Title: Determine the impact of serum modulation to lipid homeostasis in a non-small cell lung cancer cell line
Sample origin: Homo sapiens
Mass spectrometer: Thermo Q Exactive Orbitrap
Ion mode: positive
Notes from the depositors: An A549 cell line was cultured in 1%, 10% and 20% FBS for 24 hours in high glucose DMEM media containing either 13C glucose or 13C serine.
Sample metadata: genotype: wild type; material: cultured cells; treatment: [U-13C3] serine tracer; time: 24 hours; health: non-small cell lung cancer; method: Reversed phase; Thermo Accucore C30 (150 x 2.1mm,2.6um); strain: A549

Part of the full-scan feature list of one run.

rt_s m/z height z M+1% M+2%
1092 399.250 1.1e5 - - -
1093 696.492 5.3e5 1 40 -
1093 563.576 2.7e5 1 37 -
1093 495.440 2.5e5 - - -
1093 285.241 1.6e5 - - -
1093 503.107 9.8e4 - - -
1093 733.610 9.6e4 - - -
1093 906.672 9.6e4 - - -
1093 533.492 2.9e5 1 38 -
1093 531.481 2.4e5 - - -
1093 589.518 1.9e5 - - -
1093 896.255 1.8e5 - - -
1093 849.290 1.8e5 - - -
1093 672.540 1.5e5 - - -
1093 313.273 1.3e5 - - -
1093 907.258 9.5e4 - - -
1093 925.270 8.7e4 - - -
1094 1157.010 3.7e5 1 100 34
1094 610.613 3.3e5 1 52 -
1094 780.211 1.2e5 - - -
1094 704.211 1.1e5 - - -
1095 874.273 4.3e5 1 31 -
1095 561.448 3.4e5 1 38 -
1095 780.632 3.0e5 1 41 -
1095 886.631 2.9e5 - - -
1095 919.332 1.5e5 - - -
1095 343.295 1.5e5 - - -
1095 836.479 1.1e5 - - -
1095 249.133 1.1e5 - - -
1095 290.159 1.0e5 - - -
1095 538.144 9.6e4 - - -
1095 677.520 3.0e5 - - -
1095 521.455 2.7e5 - - -
1095 419.315 1.3e5 - - -
1095 522.506 1.2e5 - - -
1095 336.201 1.1e5 - - -
1096 361.273 4.7e5 - - -
1096 364.260 4.1e5 1 23 -
1096 849.617 2.0e5 - - -
1096 612.161 1.6e5 - - -
1096 771.563 1.5e5 - - -
1096 608.608 1.2e5 - - -
1096 537.535 1.2e5 - - -
1096 1399.033 1.2e5 - - -
1096 1386.974 1.1e5 1 132 -
1096 694.326 1.0e5 - - -
1096 762.483 3.7e5 1 56 -
1096 372.318 1.3e5 - - -
1096 784.463 1.2e5 - - -
1096 450.233 1.1e5 - - -
1096 318.190 9.5e4 - - -
1097 484.281 4.3e5 1 29 -
1097 962.625 1.5e5 1 89 -
1097 703.537 1.4e5 - - -
1097 874.630 1.2e5 - - -
1097 906.259 1.2e5 - - -
1097 266.284 1.2e5 - - -
1097 269.153 1.2e5 - - -
1097 686.556 1.1e5 - - -
1097 350.326 1.1e5 - - -
1097 788.497 1.1e5 - - -
1097 814.608 1.0e5 - - -
1097 1100.271 1.0e5 - - -
1097 301.179 1.0e5 - - -
1097 310.143 9.2e4 - - -
1097 360.362 1.3e5 - - -
1097 496.275 1.1e5 - - -
1097 532.439 1.1e5 - - -
1097 572.306 9.1e4 - - -
1098 966.316 4.1e5 1 89 73
1098 521.503 3.1e5 - - -
1098 794.506 3.0e5 1 48 -
1098 861.667 2.3e5 - - -
1098 844.223 1.4e5 - - -
1098 1000.286 1.1e5 - - -
1098 644.494 1.1e5 - - -
1098 285.100 1.1e5 - - -
1098 778.569 1.1e5 - - -
1098 896.294 9.0e4 - - -
1099 609.523 5.9e5 1 39 -
1099 721.611 4.2e5 1 34 -
1099 720.609 3.4e5 - - -
1099 723.660 2.7e5 - - -
1099 311.257 2.1e5 - - -
1099 781.574 1.5e5 - - -
1099 484.450 1.4e5 - - -
1099 852.248 1.1e5 - - -
1099 708.686 1.1e5 - - -
1099 604.347 1.1e5 - - -
1099 319.284 1.1e5 - - -
1099 816.586 6.5e5 1 57 -
1099 940.680 5.3e5 - - -
1099 764.555 4.5e5 1 46 -
1099 762.543 4.1e5 1 40 -
1099 760.219 4.1e5 - - -
1099 587.550 3.9e5 1 51 -
1099 774.528 3.1e5 - - -
1099 389.111 2.5e5 - - -
1099 555.175 2.0e5 - - -
1099 587.464 1.5e5 - - -
1099 603.533 1.4e5 - - -
1099 682.633 1.3e5 - - -
1099 924.269 1.3e5 - - -
1099 338.144 1.3e5 - - -
1099 722.587 1.3e5 - - -
1099 360.323 1.3e5 - - -
1099 388.393 1.2e5 - - -
1099 1381.018 1.1e5 - - -
1099 999.288 9.7e4 - - -
1099 851.251 9.1e4 - - -
1100 582.508 4.8e5 - - -
1100 630.191 1.7e5 - - -
1100 713.235 1.6e5 - - -
1100 531.407 1.0e5 - - -
1100 420.222 9.0e4 - - -
1100 856.581 6.7e5 1 42 -
1100 961.802 1.7e5 - - -
1100 821.585 1.5e5 - - -
1100 862.671 1.1e5 - - -
1101 939.819 4.9e5 1 58 -
1101 858.598 3.1e5 1 56 -
1101 480.156 2.8e5 - - -
1101 941.684 2.6e5 - - -
1101 983.255 2.1e5 - - -
1101 417.729 1.3e5 - - -
1101 596.222 1.2e5 - - -
1101 465.215 1.2e5 - - -
1101 776.557 4.0e5 - - -
1101 804.588 3.0e5 - - -
1101 445.119 2.7e5 - - -
1101 754.574 1.9e5 - - -
1101 338.180 1.9e5 - - -
1101 834.238 1.8e5 - - -
1101 817.567 1.4e5 - - -
1101 512.415 1.2e5 - - -
1101 572.487 1.0e5 - - -
1102 780.587 6.6e5 1 62 -
1102 429.087 5.4e5 - - -
1102 745.559 3.6e5 2 66 -
1102 747.598 3.0e5 - - -
1102 690.195 2.3e5 - - -
1102 359.027 2.2e5 - - -
1102 833.240 2.1e5 - - -
1102 676.528 1.8e5 - - -
1103 1149.347 4.2e5 2 175 -
1103 614.447 3.1e5 - - -
1103 824.537 2.7e5 - - -
1103 806.604 2.3e5 - - -
1103 523.518 2.3e5 - - -
1103 243.308 2.2e5 - - -
1103 401.074 2.0e5 - - -
1103 630.329 1.7e5 - - -
1103 982.255 3.3e5 - - -
1103 753.589 2.9e5 - - -
1103 913.648 1.9e5 - - -
1103 242.356 1.2e5 - - -
1104 651.144 4.0e5 1 65 -
1104 707.577 3.3e5 - - -
1104 723.486 2.8e5 - - -
1104 1397.011 2.3e5 - - -
1104 784.071 2.2e5 - - -
1104 502.497 1.7e5 - - -
1104 522.514 5.5e5 - - -
1104 1163.859 5.2e5 - - -
1104 1299.097 4.8e5 - - -
1104 800.545 4.4e5 - - -
1104 780.057 4.0e5 - - -
1104 825.614 3.6e5 - - -
1104 770.058 3.4e5 - - -
1104 642.322 3.2e5 - - -
1104 999.684 2.7e5 - - -
1104 761.145 2.6e5 - - -
1104 430.087 2.4e5 - - -
1104 864.636 2.3e5 - - -
1104 629.549 2.2e5 - - -
1104 357.065 1.7e5 - - -
1105 1125.849 5.9e5 - - -
1105 806.638 4.8e5 - - -
1105 743.541 4.4e5 - - -
1105 760.318 3.0e5 - - -
1105 1127.864 2.8e5 - - -
1105 1137.342 2.4e5 - - -
1105 559.507 1.8e5 - - -
1105 1298.093 3.3e5 - - -
1105 220.841 2.9e5 - - -
1105 1133.835 1.5e5 - - -
1106 772.610 4.2e5 - - -
1106 585.522 3.5e5 - - -
1106 744.852 2.0e5 - - -
1107 802.622 6.0e5 - - -
1107 760.844 3.8e5 - - -
1107 1140.870 3.6e5 2 98 -
1107 760.024 2.4e5 - - -
1107 389.110 2.2e5 - - -
1107 998.681 5.3e5 - - -
1107 220.057 4.4e5 - - -
1107 760.852 3.9e5 - - -
1107 704.520 2.4e5 - - -
1107 219.282 1.5e5 - - -
1108 570.571 3.6e5 - - -
